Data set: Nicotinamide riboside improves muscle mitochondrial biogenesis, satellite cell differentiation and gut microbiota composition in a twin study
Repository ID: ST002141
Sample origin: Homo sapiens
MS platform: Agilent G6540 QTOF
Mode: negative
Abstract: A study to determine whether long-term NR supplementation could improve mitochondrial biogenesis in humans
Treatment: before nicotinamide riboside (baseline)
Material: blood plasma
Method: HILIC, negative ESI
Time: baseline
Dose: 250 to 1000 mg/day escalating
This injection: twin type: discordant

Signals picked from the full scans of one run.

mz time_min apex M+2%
422.994 6.42 1.6e3 -
584.996 6.42 1.5e3 -
742.997 6.42 1.1e3 -
911.005 6.42 1.1e3 -
274.985 6.42 1.0e3 -
478.994 6.43 1.6e3 -
510.995 6.43 1.5e3 -
596.997 6.43 1.4e3 -
803.001 6.43 1.3e3 -
728.996 6.43 1.2e3 -
669.006 6.43 1.1e3 -
462.998 6.43 1.1e3 -
220.986 6.43 1.1e3 -
500.992 6.44 1.8e3 -
378.995 6.44 1.5e3 -
474.991 6.44 1.5e3 -
342.986 6.44 1.5e3 -
689.002 6.44 1.4e3 -
360.993 6.44 1.1e3 -
502.997 6.45 1.5e3 -
382.996 6.45 1.5e3 -
392.991 6.45 1.4e3 -
638.997 6.45 1.4e3 -
304.986 6.45 1.4e3 -
628.999 6.45 1.4e3 -
693.004 6.45 1.2e3 -
745.001 6.45 1.2e3 -
783.003 6.45 1.2e3 -
250.992 6.45 1.1e3 -
754.998 6.45 1.1e3 -
666.996 6.46 1.5e3 -
624.997 6.46 1.4e3 -
711.000 6.46 1.2e3 -
332.997 6.46 1.2e3 -
823.004 6.46 1.1e3 -
756.999 6.46 1.1e3 -
316.995 6.47 1.4e3 -
192.991 6.47 1.4e3 -
871.002 6.47 1.1e3 -
328.986 6.47 1.1e3 -
